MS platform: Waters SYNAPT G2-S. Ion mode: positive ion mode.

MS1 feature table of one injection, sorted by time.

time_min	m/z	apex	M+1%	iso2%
10.04	257.014	9.6e2	-	-
10.04	297.996	9.5e2	-	-
10.04	153.003	9.3e2	-	-
10.04	634.973	9.3e2	55	-
10.04	170.036	9.2e2	-	-
10.04	167.036	8.9e2	-	-
10.04	339.004	8.7e2	-	-
10.04	298.992	8.6e2	-	-
10.04	633.973	8.1e2	76	-
10.04	412.988	8.1e2	-	-
10.04	466.954	7.9e2	-	-
10.04	196.993	7.6e2	-	-
10.04	691.983	7.6e2	60	-
10.04	450.978	7.4e2	-	-
10.04	143.019	6.4e2	-	-
10.04	241.019	6.3e2	-	-
10.04	149.025	5.7e2	-	-
10.04	371.989	5.3e2	-	-
10.04	548.943	5.3e2	-	-
10.04	505.123	4.8e2	-	-
10.06	389.114	2.7e3	30	23
10.06	176.019	1.9e3	-	-
10.06	142.036	1.3e3	-	-
10.06	169.045	1.2e3	-	-
10.06	192.014	1.2e3	-	-
10.06	478.984	1.2e3	82	-
10.06	151.041	1.1e3	-	-
10.06	432.925	1.1e3	26	20
10.06	195.031	1.1e3	-	-
10.06	250.980	8.5e2	-	-
10.06	196.028	8.2e2	-	-
10.06	152.036	8.0e2	-	-
10.06	197.028	7.5e2	-	-
10.06	838.948	7.3e2	64	50
10.06	196.013	7.0e2	-	-
10.06	206.990	6.8e2	-	-
10.06	756.952	6.7e2	56	42
10.06	724.337	6.7e2	-	-
10.06	170.046	6.3e2	-	-
10.06	371.490	5.7e2	-	-
10.06	294.969	5.6e2	-	-
10.08	230.987	2.3e3	-	-
10.08	624.952	1.5e3	51	45
10.08	158.092	1.3e3	-	-
10.08	161.980	1.3e3	-	-
10.08	506.008	1.0e3	-	-
10.08	816.979	6.4e2	-	-
10.08	333.071	6.0e2	-	-
10.08	810.370	5.6e2	-	-
10.08	223.143	4.9e2	-	-
10.11	116.070	1.5e3	-	-
10.11	325.113	7.9e2	-	-
10.13	410.957	1.4e3	-	-
10.13	130.097	7.5e2	-	-
10.13	400.995	7.4e2	-	-
10.13	463.067	6.2e2	-	-
10.13	186.024	5.2e2	-	-
10.15	249.071	1.1e3	-	-
10.15	125.000	5.7e2	-	-
10.15	318.202	5.0e2	-	-
10.15	323.145	4.9e2	-	-
10.15	716.187	4.8e2	-	-
10.16	430.007	1.3e3	-	-
10.16	684.254	1.1e3	25	-
10.16	638.299	7.4e2	62	-
10.18	737.156	8.4e2	-	-
10.18	273.119	5.7e2	-	-
10.20	331.135	2.3e3	29	18
10.20	245.124	1.8e3	-	-
10.20	241.103	8.8e2	-	-
10.20	372.014	5.6e2	-	-
10.22	429.111	2.4e3	-	-
10.22	834.239	1.3e3	-	-
10.22	256.118	8.6e2	-	-
10.22	572.765	8.0e2	-	-
10.24	715.187	1.2e3	-	-
10.24	514.536	9.8e2	-	-
10.24	293.159	8.4e2	-	-
10.24	539.138	7.8e2	-	-
10.24	210.112	7.7e2	-	-
10.26	176.109	5.0e2	-	-
10.28	180.102	1.3e3	-	-
10.28	246.133	1.2e3	-	-
10.28	695.339	1.2e3	57	-
10.28	237.123	8.9e2	-	-
10.28	835.240	7.8e2	-	-
10.28	212.129	7.5e2	-	-
10.28	193.133	6.6e2	-	-
10.28	176.106	5.4e2	-	-
10.28	238.108	5.1e2	-	-
10.30	110.060	1.5e3	-	-
10.30	639.293	1.1e3	34	15
10.30	208.097	6.5e2	-	-
10.30	228.123	5.4e2	-	-
10.30	737.165	4.9e2	-	-
10.31	164.107	7.4e2	-	-
10.31	194.118	6.1e2	-	-
10.35	457.201	5.8e2	-	-
10.36	233.150	7.9e2	-	-
10.36	245.113	5.0e2	-	-
10.38	262.140	2.5e3	17	-
10.38	144.138	9.9e2	-	-
10.40	429.001	1.3e3	-	-
10.40	275.038	1.1e3	27	33
10.42	252.134	1.9e3	15	-
10.42	356.058	7.0e2	-	-
10.42	361.110	5.9e2	-	-
10.43	611.184	6.6e2	-	-
10.45	277.021	8.8e2	-	-
10.45	751.748	5.3e2	-	-
10.47	666.242	1.0e3	-	-
10.47	519.239	5.7e2	-	-
10.48	787.175	1.5e3	31	27
10.48	337.171	4.9e2	-	-
10.51	159.113	1.6e3	-	-
10.51	430.197	1.6e3	-	-
10.53	171.149	1.7e3	14	-
10.53	389.131	1.5e3	12	-
10.53	260.197	1.4e3	-	-
10.53	667.228	1.3e3	46	-
10.53	209.128	1.1e3	-	-
10.53	317.151	7.2e2	-	-
10.53	560.264	5.0e2	-	-
10.55	499.224	6.8e2	24	-
10.56	649.218	5.6e2	34	-
10.58	289.092	7.3e2	-	-
10.60	145.050	1.8e3	12	-
10.60	127.039	7.7e2	-	-
10.60	307.102	7.0e2	-	-
10.60	345.077	6.0e2	-	-
10.60	527.153	5.8e2	-	-
10.60	834.250	5.6e2	-	-
10.60	177.102	4.8e2	-	-
10.62	617.238	5.0e2	-	-
10.63	686.199	1.7e3	-	-
10.65	423.190	6.2e2	-	-
10.67	373.244	2.2e3	20	-
10.67	357.184	6.2e2	46	-
10.72	313.138	5.4e2	-	-
10.75	486.502	1.1e3	-	-
10.75	751.413	7.2e2	73	-
10.75	726.829	6.2e2	-	-
10.75	687.195	5.9e2	-	-
10.78	303.246	1.0e3	-	-
10.78	144.102	8.0e2	-	-
10.78	245.184	5.8e2	-	-
10.78	161.128	4.8e2	-	-
10.78	199.180	4.8e2	-	-
10.83	145.097	2.0e3	-	-
10.83	128.070	1.7e3	8	-
10.83	243.074	1.6e3	-	-
10.85	128.623	2.0e3	-	-
10.85	247.184	6.1e2	-	-
10.89	199.144	6.6e2	-	-
10.92	114.127	8.5e2	-	-
10.92	250.093	7.5e2	-	-
10.94	726.828	7.4e2	86	-
10.94	298.096	5.0e2	-	-
10.94	129.124	5.0e2	-	-
10.95	649.313	7.7e2	-	-
10.95	355.154	6.1e2	-	-
10.97	179.128	7.9e2	-	-
10.97	279.093	6.8e2	-	-
10.97	803.349	6.1e2	-	-
10.97	158.117	5.7e2	-	-
10.99	362.368	9.2e2	-	-
11.01	375.222	1.0e3	-	-
11.01	717.313	4.8e2	-	-
11.02	605.275	1.8e3	49	-
11.02	846.310	1.1e3	42	-
11.05	130.122	1.2e3	-	-
11.05	158.118	7.8e2	-	-
11.05	144.617	5.5e2	-	-
11.05	557.218	4.8e2	-	-
11.07	515.537	7.8e2	-	-
11.07	840.907	7.0e2	91	-
11.07	610.186	6.0e2	-	-
11.07	225.123	5.3e2	-	-
11.07	505.236	5.0e2	53	-
11.09	755.339	6.7e2	77	-
11.09	611.185	6.5e2	-	-
11.12	834.238	1.2e3	-	-
11.14	242.641	9.5e2	30	-
11.15	484.274	5.7e2	39	-
11.21	736.175	8.7e2	-	-
11.22	369.248	1.4e3	28	-
11.22	401.121	7.9e2	-	-
11.26	210.112	5.9e2	-	-
11.27	459.199	7.7e2	-	-
11.34	578.265	1.1e3	-	-
11.34	435.195	6.1e2	-	-
11.37	846.306	1.3e3	31	-
11.39	225.123	5.7e2	-	-
11.39	638.298	5.3e2	-	-
11.39	673.227	5.1e2	27	-
11.42	413.208	5.2e2	-	-
11.44	829.279	8.9e2	-	-
11.46	298.185	4.9e2	-	-
11.49	268.299	8.8e2	-	-
11.49	208.169	6.1e2	-	-
11.49	413.212	5.9e2	-	-
11.49	471.181	5.8e2	-	-
11.49	298.188	5.3e2	-	-
11.59	240.268	1.3e3	-	-
11.59	687.198	6.8e2	46	-
11.61	317.150	1.8e3	14	-
11.61	206.653	8.7e2	-	-
11.61	459.474	6.6e2	-	-
11.61	210.112	5.1e2	-	-
11.62	567.056	2.2e3	20	-
11.62	551.083	2.0e3	-	-
11.62	299.149	1.9e3	-	-
11.62	381.065	1.3e3	18	-
11.62	236.149	8.4e2	-	-
11.62	187.023	6.0e2	-	-
11.64	126.055	1.3e3	-	-
11.64	363.054	9.0e2	-	-
11.64	643.256	6.4e2	-	-
11.64	745.267	5.9e2	53	-
11.64	152.056	5.3e2	-	-
11.67	206.151	2.5e3	-	-
11.67	659.229	7.5e2	34	-
11.67	471.181	7.2e2	-	-
11.69	254.102	2.4e3	-	-
11.69	325.159	2.4e3	16	-
11.69	468.076	8.4e2	-	-
11.69	163.107	6.7e2	-	-
11.69	252.109	5.9e2	-	-
11.69	831.301	4.9e2	62	-
11.71	227.110	6.2e2	-	-
11.73	136.062	2.0e3	-	-
11.73	334.337	1.6e3	-	-
11.73	341.003	8.0e2	-	-
11.73	573.188	6.8e2	-	-
11.73	381.145	5.1e2	-	-
11.73	753.382	4.8e2	40	-
11.74	667.223	8.5e2	33	-
11.76	835.239	6.7e2	-	-
11.76	557.213	5.0e2	-	-
11.78	667.228	1.0e3	27	-
11.78	649.216	6.2e2	33	-
11.78	591.939	6.2e2	87	-
11.78	255.105	5.6e2	-	-
11.79	487.158	1.5e3	15	14
11.81	288.228	1.2e3	22	-
11.81	616.259	6.5e2	-	-
11.83	206.044	6.3e2	-	-
11.89	761.226	6.7e2	-	-
11.89	515.536	5.3e2	-	-
11.93	459.478	5.4e2	-	-
11.93	253.154	5.3e2	-	-
11.98	753.384	5.2e2	126	-
11.99	793.370	7.9e2	61	-
12.01	793.381	6.7e2	71	-
12.03	831.303	5.1e2	-	-
12.05	514.533	1.1e3	-	-
12.05	810.386	5.8e2	-	-
12.10	284.330	1.3e3	-	-
12.13	724.333	6.6e2	39	-
12.13	261.054	6.4e2	-	-
12.14	401.119	1.3e3	-	-
12.14	495.099	1.3e3	24	-
12.14	283.128	1.0e3	-	-
12.14	155.045	7.4e2	-	-
12.14	573.193	7.2e2	-	-
12.14	151.625	6.4e2	-	-
12.14	217.045	6.4e2	-	-
12.14	745.264	5.5e2	-	-
12.16	313.138	8.2e2	-	-
12.16	626.287	6.4e2	57	-
12.16	240.232	5.0e2	-	-
12.18	236.149	7.6e2	19	-
12.18	762.218	5.1e2	-	-
12.19	801.370	5.8e2	88	-
12.19	761.210	5.1e2	-	-
12.19	679.799	5.1e2	64	-
12.21	315.083	1.8e3	17	-
12.21	833.239	1.1e3	-	-
12.21	136.930	5.4e2	-	-
12.26	654.797	5.1e2	83	-
12.28	385.146	9.9e2	-	-
12.28	724.337	6.6e2	-	-
12.28	687.200	6.1e2	-	-
12.30	299.110	2.1e3	-	-
12.31	471.182	9.4e2	-	-
12.33	487.211	2.2e3	23	-
12.33	810.374	7.6e2	-	-
12.33	557.219	6.1e2	-	-
12.33	115.384	5.0e2	-	-
12.41	182.262	7.4e2	-	-
12.41	182.248	6.9e2	-	-
12.41	115.210	6.1e2	-	-
12.41	115.829	5.6e2	-	-
12.43	115.792	1.2e3	-	-
12.43	115.372	1.2e3	-	-
12.43	182.161	1.2e3	-	-
12.43	115.424	1.2e3	-	-
12.43	182.287	1.1e3	-	-
12.43	115.249	1.1e3	-	-
12.43	115.436	1.1e3	-	-
12.43	115.442	8.5e2	-	-
12.43	182.758	5.7e2	-	-
12.45	115.296	1.7e3	-	-
12.45	182.229	1.6e3	-	-
12.45	182.188	1.6e3	-	-
12.45	115.327	1.4e3	-	-
12.45	115.404	1.3e3	-	-
12.45	115.314	1.3e3	-	-
12.45	182.115	1.1e3	-	-
12.45	182.039	1.0e3	-	-
12.45	115.339	1.0e3	-	-
12.45	115.412	1.0e3	-	-
12.45	182.092	1.0e3	-	-
12.45	115.859	9.9e2	-	-
12.45	182.201	9.1e2	-	-
12.45	182.058	8.6e2	-	-
12.45	182.132	8.5e2	-	-
12.45	182.334	8.5e2	-	-
12.45	182.080	8.4e2	-	-
12.45	115.287	8.3e2	-	-
12.45	182.066	7.8e2	-	-
12.45	638.298	6.2e2	-	-
12.45	182.322	6.0e2	-	-
12.45	115.574	5.5e2	-	-
12.46	115.398	1.5e3	-	-
12.46	115.362	1.5e3	-	-
12.46	115.836	1.4e3	-	-
12.46	115.368	1.4e3	-	-
12.46	115.916	1.4e3	-	-
12.46	182.140	1.2e3	-	-
12.46	182.101	1.1e3	-	-
12.46	115.389	1.1e3	-	-
12.46	182.314	7.9e2	-	-
12.46	115.452	7.8e2	-	-
12.46	182.049	6.0e2	-	-
12.46	182.454	5.5e2	-	-
12.46	115.527	5.2e2	-	-
12.46	117.918	4.8e2	-	-
12.48	115.766	1.6e3	-	-
12.48	182.207	1.6e3	-	-
12.48	115.306	1.4e3	-	-
12.48	182.753	1.2e3	-	-
12.48	115.382	1.2e3	-	-
12.48	182.276	1.2e3	-	-
12.48	115.927	1.1e3	-	-
12.48	115.347	1.1e3	-	-
12.48	182.849	9.8e2	-	-
12.48	115.462	9.2e2	-	-
12.48	115.891	8.3e2	-	-
12.48	115.232	8.0e2	-	-
12.48	115.282	7.9e2	-	-
12.48	181.993	7.9e2	-	-
12.48	115.501	7.8e2	-	-
12.48	182.934	7.3e2	-	-
12.48	182.146	5.7e2	-	-
12.48	182.574	4.8e2	-	-
12.50	182.710	1.5e3	-	-
12.50	182.743	1.5e3	-	-
12.50	115.841	1.5e3	-	-
12.50	115.725	1.4e3	-	-
12.50	115.276	1.3e3	-	-
12.50	182.869	1.1e3	-	-
12.50	182.179	1.0e3	-	-
12.50	115.292	9.9e2	-	-
12.50	115.469	9.8e2	-	-
12.50	182.150	9.8e2	-	-
12.50	182.828	9.5e2	-	-
12.50	115.256	8.6e2	-	-
12.50	115.654	7.3e2	-	-
12.50	182.268	6.8e2	-	-
12.50	182.970	6.6e2	-	-
12.50	182.372	6.2e2	-	-
12.50	115.967	5.3e2	-	-
12.51	115.787	2.1e3	-	-
12.51	182.631	1.7e3	-	-
12.51	182.734	1.5e3	-	-
12.51	182.775	1.4e3	-	-
12.51	115.826	1.4e3	-	-
12.51	115.771	1.3e3	-	-
12.51	182.172	1.3e3	-	-
12.51	115.675	1.3e3	-	-
12.51	182.655	1.2e3	-	-
12.51	115.358	1.2e3	-	-
12.51	182.895	1.1e3	-	-
12.51	182.724	9.6e2	-	-
12.51	182.663	9.6e2	-	-
12.51	115.932	9.2e2	-	-
12.51	182.538	8.7e2	-	-
12.51	115.851	8.5e2	-	-
12.51	115.420	8.3e2	-	-
12.51	182.561	8.2e2	-	-
12.51	182.130	8.2e2	-	-
12.51	116.002	8.1e2	-	-
12.51	115.511	7.9e2	-	-
12.51	182.957	7.2e2	-	-
12.51	115.956	6.5e2	-	-
12.51	182.108	6.2e2	-	-
12.51	182.859	6.1e2	-	-
12.51	182.033	5.8e2	-	-
12.51	115.547	5.0e2	-	-
